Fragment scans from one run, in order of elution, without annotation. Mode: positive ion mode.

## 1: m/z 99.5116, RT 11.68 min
m/z 88.0048 (885)
m/z 92.9453 (228)
m/z 97.0083 (999)

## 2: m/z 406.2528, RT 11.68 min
m/z 85.0302 (280)
m/z 127.0356 (195)
m/z 145.0452 (261)
m/z 385.7392 (816)
m/z 386.2434 (407)
m/z 386.7346 (366)
m/z 394.7487 (999)
m/z 395.2488 (307)
m/z 395.7488 (185)
m/z 396.7410 (154)

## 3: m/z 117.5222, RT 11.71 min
m/z 112.9513 (736)
m/z 115.9641 (999)

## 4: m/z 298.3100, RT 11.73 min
m/z 175.0406 (128)
m/z 237.2578 (105)
m/z 239.8654 (117)
m/z 255.2894 (105)
m/z 257.9397 (132)
m/z 258.2865 (109)
m/z 258.9179 (214)
m/z 268.1399 (144)
m/z 296.2995 (222)
m/z 298.3057 (999)

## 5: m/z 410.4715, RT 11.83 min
m/z 80.9463 (65)
m/z 90.9772 (56)
m/z 100.0340 (63)
m/z 107.9639 (60)
m/z 157.1253 (112)
m/z 157.9417 (56)
m/z 241.8833 (63)
m/z 263.0812 (67)
m/z 335.7462 (88)
m/z 410.4683 (999)

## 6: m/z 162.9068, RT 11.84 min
m/z 107.0859 (104)
m/z 117.9565 (91)
m/z 117.9798 (95)
m/z 135.0918 (123)
m/z 135.9740 (123)
m/z 162.9048 (999)

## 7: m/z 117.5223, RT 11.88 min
m/z 77.9304 (999)
m/z 115.9614 (822)

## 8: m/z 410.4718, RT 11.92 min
m/z 128.0394 (83)
m/z 197.0488 (68)
m/z 242.2729 (68)
m/z 249.0025 (104)
m/z 284.8182 (66)
m/z 350.1922 (78)
m/z 372.8195 (89)
m/z 387.7496 (68)
m/z 388.7490 (83)
m/z 410.4716 (999)

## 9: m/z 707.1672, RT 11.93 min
m/z 225.0430 (70)
m/z 251.0782 (49)
m/z 281.0449 (39)
m/z 299.0615 (55)
m/z 301.0544 (42)
m/z 361.0110 (41)
m/z 372.1058 (39)
m/z 374.0988 (39)
m/z 431.0869 (44)
m/z 707.1684 (999)

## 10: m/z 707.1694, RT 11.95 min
m/z 189.1353 (129)
m/z 266.3125 (115)
m/z 280.9916 (136)
m/z 284.8082 (126)
m/z 445.1252 (133)
m/z 446.1102 (112)
m/z 581.5339 (115)
m/z 681.2731 (122)
m/z 704.3939 (112)
m/z 707.1627 (999)

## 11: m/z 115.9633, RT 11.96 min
m/z 115.9631 (999)
m/z 116.0724 (257)
m/z 116.1065 (86)

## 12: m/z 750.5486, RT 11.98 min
m/z 167.0042 (14)
m/z 240.8931 (15)
m/z 313.2360 (14)
m/z 338.8593 (13)
m/z 411.0593 (14)
m/z 496.3307 (36)
m/z 552.3436 (13)
m/z 578.5256 (16)
m/z 748.4688 (22)
m/z 750.5483 (999)

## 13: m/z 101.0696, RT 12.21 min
m/z 88.9997 (71)
m/z 98.0070 (76)
m/z 101.0697 (999)

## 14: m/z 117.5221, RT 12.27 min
m/z 81.0041 (525)
m/z 94.9439 (305)
m/z 101.0433 (999)
m/z 104.9372 (322)

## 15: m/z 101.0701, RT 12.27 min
m/z 98.0071 (123)
m/z 101.0702 (999)

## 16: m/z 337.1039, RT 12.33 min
m/z 117.9507 (117)
m/z 151.1471 (117)
m/z 162.8698 (92)
m/z 190.8922 (75)
m/z 253.0232 (105)
m/z 290.8495 (150)
m/z 306.8728 (79)
m/z 331.8766 (100)
m/z 335.1299 (79)
m/z 337.1045 (999)

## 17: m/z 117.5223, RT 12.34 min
m/z 76.9368 (750)
m/z 93.9580 (562)
m/z 95.9426 (500)
m/z 97.9500 (593)
m/z 104.0835 (999)

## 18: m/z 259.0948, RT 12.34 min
m/z 183.0832 (78)
m/z 205.0470 (98)
m/z 217.0541 (118)
m/z 228.0828 (88)
m/z 229.0479 (243)
m/z 231.1037 (88)
m/z 243.0679 (195)
m/z 244.0738 (88)
m/z 253.9072 (158)
m/z 259.0933 (999)

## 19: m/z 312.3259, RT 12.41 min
m/z 85.0998 (97)
m/z 128.1017 (149)
m/z 174.9254 (81)
m/z 215.1565 (117)
m/z 242.8564 (125)
m/z 243.9431 (97)
m/z 256.9555 (93)
m/z 257.0072 (85)
m/z 310.2747 (81)
m/z 312.3270 (999)

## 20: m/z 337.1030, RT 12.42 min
m/z 80.9472 (59)
m/z 109.1010 (104)
m/z 223.0051 (86)
m/z 270.8701 (99)
m/z 311.9042 (118)
m/z 335.1294 (86)
m/z 337.1056 (999)

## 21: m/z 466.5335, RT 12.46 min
m/z 107.9665 (73)
m/z 239.1179 (80)
m/z 245.0088 (52)
m/z 282.8463 (66)
m/z 285.8128 (71)
m/z 290.2031 (71)
m/z 297.1249 (55)
m/z 318.1903 (52)
m/z 324.2574 (52)
m/z 466.5322 (999)

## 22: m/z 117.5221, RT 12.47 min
m/z 76.9324 (466)
m/z 94.9386 (999)
m/z 95.9605 (733)

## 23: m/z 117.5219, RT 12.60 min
m/z 76.9322 (600)
m/z 92.9477 (839)
m/z 94.9418 (759)
m/z 95.9557 (679)
m/z 100.0361 (879)
m/z 115.9627 (999)

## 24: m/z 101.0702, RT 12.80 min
m/z 100.0199 (25)
m/z 100.0760 (56)
m/z 101.0700 (999)
m/z 101.1026 (24)

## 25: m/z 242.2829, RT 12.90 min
m/z 80.9499 (94)
m/z 85.1000 (90)
m/z 107.9674 (90)
m/z 125.1270 (90)
m/z 127.0569 (97)
m/z 133.9698 (94)
m/z 154.0762 (94)
m/z 160.9118 (104)
m/z 184.8912 (94)
m/z 242.2804 (999)

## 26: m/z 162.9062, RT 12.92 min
m/z 116.9696 (253)
m/z 117.1374 (205)
m/z 117.9810 (999)
m/z 119.9723 (229)
m/z 122.0341 (277)
m/z 143.9580 (277)
m/z 162.9077 (626)

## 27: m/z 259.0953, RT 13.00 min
m/z 90.9777 (324)
m/z 147.0178 (81)
m/z 188.0862 (104)
m/z 215.0743 (130)
m/z 227.0701 (104)
m/z 228.0778 (122)
m/z 229.0497 (107)
m/z 243.0694 (93)
m/z 251.9063 (90)
m/z 259.0934 (999)

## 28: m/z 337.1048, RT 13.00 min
m/z 107.9665 (58)
m/z 117.9556 (55)
m/z 164.8907 (71)
m/z 202.1223 (52)
m/z 203.1426 (66)
m/z 222.8523 (80)
m/z 268.8528 (55)
m/z 311.2433 (55)
m/z 335.2475 (96)
m/z 337.1059 (999)

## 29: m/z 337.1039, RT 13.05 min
m/z 83.0834 (128)
m/z 112.0338 (141)
m/z 128.9516 (102)
m/z 167.9246 (94)
m/z 218.9386 (81)
m/z 249.2537 (85)
m/z 252.1953 (166)
m/z 312.0018 (107)
m/z 319.2366 (137)
m/z 337.1038 (999)

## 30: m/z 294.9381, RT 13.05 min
m/z 90.9766 (999)
m/z 114.1279 (151)
m/z 128.1057 (197)
m/z 158.9529 (184)
m/z 226.9541 (243)
m/z 240.0417 (171)
m/z 252.2645 (151)
m/z 254.2859 (204)
m/z 278.1270 (184)
m/z 293.0807 (164)

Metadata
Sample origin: Citrus sinensis
Acquired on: maXis 4G
Preparation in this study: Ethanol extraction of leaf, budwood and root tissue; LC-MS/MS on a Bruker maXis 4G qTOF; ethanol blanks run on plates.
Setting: orchard grove
Disease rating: 4
Extract: ethanol
Genotype: rootstock 897 (Cleo x Flying Dragon Trifoliate)
Material: Roots
Health: Sick
Strain: Ruby Red scion
Study: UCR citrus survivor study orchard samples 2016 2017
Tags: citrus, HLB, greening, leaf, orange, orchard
